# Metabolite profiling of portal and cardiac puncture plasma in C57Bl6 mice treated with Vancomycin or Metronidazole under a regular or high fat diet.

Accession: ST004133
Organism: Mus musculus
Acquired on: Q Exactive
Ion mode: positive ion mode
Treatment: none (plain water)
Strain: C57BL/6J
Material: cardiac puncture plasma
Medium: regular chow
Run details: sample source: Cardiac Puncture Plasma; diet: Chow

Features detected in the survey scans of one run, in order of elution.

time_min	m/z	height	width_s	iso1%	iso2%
0.34	140.999	2.5e6	2	-	-
0.34	204.047	2.1e6	1	8	3
0.34	203.051	2.8e5	1	-	-
0.35	186.195	8.9e5	2	9	-
0.35	188.211	5.9e5	2	9	-
0.35	212.211	5.9e5	2	16	-
0.35	170.172	5.7e5	2	-	-
0.35	184.180	4.3e5	2	-	-
0.35	104.106	3.8e5	1	-	-
0.35	758.560	3.4e5	1	37	28
0.35	786.592	2.3e5	1	40	-
0.35	80.947	2.1e5	3	-	-
0.35	268.272	2.0e5	2	-	-
0.35	118.086	1.9e5	46	-	-
0.35	126.021	1.6e5	2	-	-
0.35	240.241	2.6e6	2	12	-
0.35	141.138	1.4e6	2	6	-
0.35	117.138	1.2e6	2	-	-
0.35	111.091	8.9e5	2	-	-
0.35	118.122	6.7e5	2	-	-
0.35	216.242	5.7e5	2	13	-
0.35	101.119	5.6e5	2	-	-
0.35	88.075	4.8e5	3	-	-
0.35	130.158	4.7e5	1	-	-
0.35	187.216	4.6e5	1	-	-
0.35	116.106	4.2e5	4	5	-
0.35	168.157	4.1e5	2	-	-
0.35	244.273	4.1e5	1	-	-
0.35	118.064	4.0e5	4	-	-
0.35	187.179	3.7e5	2	-	-
0.35	74.099	3.7e5	1	-	-
0.35	87.091	3.5e5	2	-	-
0.35	212.073	3.4e5	3	9	52
0.35	157.169	3.0e5	2	-	-
0.35	102.124	3.0e5	2	-	-
0.35	146.153	2.7e5	2	-	-
0.35	141.958	2.5e5	2	-	-
0.35	156.149	2.2e5	2	-	-
0.35	159.148	2.0e5	2	-	-
0.35	143.153	1.9e5	5	-	-
0.35	90.976	1.8e5	1	-	-
0.35	113.107	1.8e5	2	-	-
0.35	161.164	1.7e5	2	-	-
0.35	114.066	1.7e5	7	-	-
0.35	202.229	1.7e5	1	-	-
0.36	328.230	2.5e5	3	-	-
0.36	72.080	2.2e5	1	-	-
0.36	182.984	2.1e5	4	-	-
0.36	240.179	1.1e6	8	-	-
0.36	284.204	5.5e5	6	13	-
0.37	163.132	1.0e6	12	12	-
0.37	135.101	4.6e5	64	-	-
0.37	186.980	2.9e5	58	-	-
0.37	114.091	2.6e5	19	10	-
0.38	184.985	7.3e5	64	-	-
0.38	79.021	8.4e5	2	-	-
0.38	86.096	4.1e5	2	-	-
0.38	101.119	2.2e5	1	-	-
0.39	196.153	6.6e5	20	-	-
0.41	101.119	2.0e5	4	-	-
0.42	296.043	5.3e5	14	-	-
0.42	100.075	2.3e5	69	-	-
0.45	131.533	3.8e5	1	-	-
0.45	111.020	2.8e5	11	-	-
0.45	79.021	7.6e5	2	-	-
0.47	79.021	8.3e5	2	-	-
0.47	75.099	3.6e5	1	-	-
0.55	79.021	8.6e5	4	-	-
0.56	163.132	9.0e5	2	-	-
0.56	83.060	1.8e5	16	-	-
0.62	163.132	9.0e5	2	-	-
0.65	163.132	8.7e5	8	-	-
0.65	79.021	8.6e5	9	-	-
0.71	85.039	1.8e5	17	-	-
0.72	140.106	2.0e5	22	-	-
0.76	79.021	8.5e5	3	-	-
0.76	85.039	1.9e5	4	-	-
0.78	102.127	3.7e5	10	-	-
0.79	163.132	8.7e5	13	-	-
0.86	85.039	2.2e5	5	-	-
0.87	79.021	9.3e5	39	-	-
0.88	85.039	2.3e5	3	-	-
0.91	130.060	5.3e5	27	-	-
0.91	223.987	4.6e5	37	-	-
0.91	173.077	3.8e5	21	7	-
0.96	85.039	2.4e5	6	-	-
0.97	194.065	2.9e5	6	6	-
0.98	177.038	3.6e5	6	8	-
0.98	271.058	2.0e5	6	-	-
1.01	255.063	3.6e5	7	-	-
1.02	243.100	7.8e5	7	17	-
1.02	209.058	1.7e5	5	-	-
1.02	340.082	5.4e5	7	19	5
1.04	163.132	8.6e5	26	-	-
1.04	264.052	6.2e5	7	-	-
1.04	164.070	2.1e5	6	10	-
1.04	250.036	4.6e5	7	-	-
1.05	134.059	2.0e6	7	9	-
1.06	190.016	1.7e5	7	-	-
1.07	151.096	1.9e6	53	-	-
1.07	244.026	2.3e5	7	-	-
1.07	86.096	2.2e5	6	-	-
1.07	294.062	1.9e5	6	9	-
1.07	280.046	1.7e5	7	-	-
1.08	110.059	1.9e5	7	-	-
1.08	250.986	1.4e6	16	-	-
1.08	168.122	4.3e5	50	-	-
1.08	133.051	1.7e5	7	-	-
1.08	288.015	1.6e5	6	13	-
1.08	171.148	6.2e5	62	-	-
1.09	369.349	7.7e5	6	28	5
1.10	162.054	3.0e5	7	-	-
1.10	282.008	1.7e5	7	10	-
1.18	473.954	2.4e5	4	-	-
1.19	144.981	2.9e5	8	-	-
1.19	146.980	1.9e5	8	-	-
1.20	241.002	7.0e5	6	-	-
1.20	519.012	2.0e5	4	-	-
1.20	189.061	1.7e5	4	-	-
1.21	85.039	2.4e5	14	-	-
1.28	212.148	2.1e5	71	-	-
1.28	190.049	2.0e5	10	-	-
1.29	239.147	9.3e5	75	-	-
1.29	130.060	6.1e5	20	-	-
1.29	296.043	4.0e5	10	4	-
1.29	196.125	2.3e5	71	12	-
1.30	74.096	7.5e5	17	-	-
1.30	300.199	4.1e5	77	-	-
1.30	173.077	2.8e5	7	-	-
1.31	256.174	4.0e5	75	-	-
1.31	85.039	2.6e5	10	-	-
1.33	116.984	3.8e5	2	-	-
1.33	217.103	3.0e5	7	9	-
1.38	140.106	2.4e5	42	-	-
1.38	310.887	8.0e5	6	-	-
1.38	344.225	1.7e5	76	-	-
1.39	116.984	7.3e5	7	-	-
1.39	114.986	7.2e5	6	-	-
1.40	312.885	7.9e5	6	-	-
1.40	508.788	3.9e5	6	-	-
1.40	506.790	3.9e5	6	-	-
1.40	308.890	2.6e5	6	-	-
1.40	409.837	2.4e5	6	-	-
1.40	314.883	2.3e5	6	-	-
1.40	504.792	2.1e5	6	-	-
1.40	510.786	1.9e5	6	-	-
1.40	605.740	1.7e5	6	-	-
1.44	86.096	2.2e5	2	6	-
1.44	283.173	1.8e5	77	-	-
1.46	118.064	1.8e5	4	-	-
1.48	144.981	1.9e5	10	-	-
1.51	269.224	2.4e5	4	27	-
1.52	688.596	1.1e6	7	52	-
1.52	776.224	5.0e5	3	66	55
1.52	367.333	3.8e5	7	33	37
1.52	295.224	3.4e5	14	18	-
1.52	684.196	2.0e5	4	-	-
1.53	684.549	5.3e5	5	-	-
1.53	383.364	3.2e5	7	30	-
1.53	610.179	3.8e5	4	54	35
1.53	708.505	2.3e5	6	-	-
1.53	544.454	2.0e5	5	41	-
1.54	702.207	7.3e5	4	62	46
1.54	532.437	3.5e5	5	-	-
1.54	660.551	1.7e5	6	60	-
1.54	680.474	1.9e6	5	48	11
1.54	666.613	8.7e5	7	54	-
1.54	682.534	8.4e5	5	46	-
1.54	536.162	7.9e5	4	43	28
1.54	636.551	5.4e5	6	40	-
1.54	658.536	5.0e5	5	43	-
1.54	219.173	3.4e5	5	18	-
1.54	337.271	2.7e5	6	-	-
1.55	634.535	5.5e5	5	42	-
1.55	656.520	4.6e5	5	42	-
1.55	685.553	2.6e5	6	-	-
1.55	622.308	2.3e5	4	-	-
1.55	339.287	2.1e5	6	-	-
1.55	638.567	2.1e5	5	39	-
1.55	516.424	3.9e5	5	-	-
1.56	628.189	9.1e5	3	51	39
1.56	610.535	2.4e5	6	47	-
1.56	638.332	6.9e5	5	35	-
1.56	621.305	5.1e5	5	-	-
1.57	682.357	6.9e5	4	37	10
1.57	447.344	2.9e5	6	31	-
1.57	488.391	2.6e5	6	33	-
1.57	371.098	1.1e6	4	27	17
1.57	554.172	7.9e5	3	43	31
1.57	576.462	2.0e5	3	29	-
1.58	371.313	6.9e5	4	28	-
1.58	419.313	5.8e5	5	27	-
1.58	391.281	1.4e6	5	26	4
1.58	548.298	7.5e5	4	42	8
1.58	431.376	6.2e5	4	12	-
1.58	223.062	5.3e5	5	-	-
1.58	72.701	4.1e5	5	-	-
1.58	72.700	2.4e5	5	-	-
1.58	409.181	2.3e5	4	23	22
1.58	688.493	1.7e5	4	39	-
